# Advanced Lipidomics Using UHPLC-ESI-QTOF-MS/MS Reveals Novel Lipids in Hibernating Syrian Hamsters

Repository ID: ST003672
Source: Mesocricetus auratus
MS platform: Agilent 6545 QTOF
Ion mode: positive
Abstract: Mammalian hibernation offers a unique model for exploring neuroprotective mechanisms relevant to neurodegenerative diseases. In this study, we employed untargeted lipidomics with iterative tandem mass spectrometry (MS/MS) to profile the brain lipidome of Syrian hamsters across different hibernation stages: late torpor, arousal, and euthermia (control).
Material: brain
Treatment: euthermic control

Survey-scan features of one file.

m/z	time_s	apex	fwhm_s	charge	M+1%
1512.069	679	1.1e3	5	2	116
713.567	679	1.0e3	21	-	-
1535.060	679	9.5e2	4	-	-
743.615	679	8.2e2	27	-	-
727.545	679	8.2e2	8	-	-
584.526	679	8.0e2	5	-	-
358.367	679	6.8e2	20	-	-
528.438	679	6.3e2	13	-	-
741.599	680	1.7e3	14	-	-
783.575	680	1.1e3	4	-	-
854.672	680	1.1e3	10	-	-
878.525	681	2.4e3	8	1	62
431.392	681	1.8e3	104	-	-
399.355	681	1.2e3	55	-	-
725.676	681	1.2e3	6	-	-
894.518	681	1.1e3	9	-	-
825.650	681	1.1e3	7	-	-
457.410	681	8.4e2	33	-	-
398.232	681	8.3e2	56	-	-
802.688	682	1.6e3	4	-	-
670.536	682	1.3e3	7	-	-
363.310	682	1.1e3	48	-	-
984.470	682	8.5e2	5	-	-
608.608	682	8.5e2	4	-	-
881.508	682	8.2e2	5	-	-
976.524	682	7.2e2	6	-	-
617.513	683	2.8e3	6	1	48
403.361	683	2.3e3	428	-	-
1205.038	683	1.6e3	4	1	95
838.515	683	7.9e2	5	-	-
336.311	683	7.0e2	48	-	-
744.630	683	6.7e2	5	-	-
279.159	683	6.3e2	9	-	-
870.669	684	2.6e3	7	-	-
599.503	684	2.2e3	7	-	-
313.274	684	1.8e3	7	-	-
788.556	684	1.3e3	4	-	-
309.227	684	8.3e2	8	-	-
416.373	684	6.2e2	7	-	-
430.389	685	5.1e3	426	-	-
836.623	685	3.6e3	4	-	-
822.538	685	2.2e3	7	-	-
596.575	685	1.8e3	9	-	-
817.691	685	1.6e3	11	1	46
513.420	685	1.5e3	432	-	-
196.181	685	9.1e2	68	-	-
904.539	685	7.4e2	4	-	-
842.542	686	2.1e3	6	1	44
972.530	686	1.3e3	4	-	-
930.544	686	1.1e3	6	-	-
228.196	686	7.3e2	13	-	-
571.428	686	6.4e2	15	-	-
869.561	687	3.1e3	12	-	-
609.594	687	2.1e3	10	1	53
948.586	687	9.3e2	4	-	-
386.382	687	7.4e2	8	-	-
413.266	688	6.7e2	5	-	-
391.351	689	1.9e3	426	-	-
928.645	689	1.5e3	4	-	-
742.613	689	1.2e3	25	-	-
832.596	689	7.2e2	7	-	-
798.538	690	5.0e3	14	1	46
770.570	690	4.9e3	6	1	55
864.643	690	4.2e3	8	-	-
798.092	690	2.9e3	5	-	-
643.530	690	2.4e3	6	1	47
625.519	690	2.1e3	5	-	-
594.351	690	1.9e3	10	-	-
920.686	690	1.7e3	5	-	-
1550.205	690	1.5e3	6	1	106
540.304	690	1.5e3	5	-	-
339.289	690	1.3e3	6	-	-
880.540	690	1.0e3	12	-	-
923.703	690	9.5e2	4	-	-
1566.221	691	2.3e3	4	1	96
998.546	691	1.6e3	8	1	62
1634.250	691	1.2e3	5	1	117
312.363	691	1.1e3	30	-	-
793.563	691	9.5e2	4	-	-
720.553	692	3.2e3	6	-	-
767.577	692	2.7e3	6	-	-
888.646	692	2.0e3	5	1	64
765.641	692	2.0e3	3	-	-
952.612	692	2.0e3	4	-	-
956.556	692	1.9e3	8	1	50
1542.182	692	1.7e3	6	1	93
904.574	692	1.4e3	6	2	80
917.595	692	1.2e3	5	-	-
886.629	692	8.9e2	4	-	-
614.548	693	4.9e3	6	1	58
574.554	693	4.7e3	6	1	46
1598.204	693	4.5e3	5	1	92
990.597	693	2.3e3	7	1	52
870.559	693	2.3e3	12	1	46
862.699	693	2.2e3	8	1	46
610.541	693	2.0e3	6	-	-
974.602	693	1.8e3	9	1	65
850.592	693	1.5e3	8	-	-
628.356	693	1.5e3	11	-	-
908.591	693	1.4e3	7	1	62
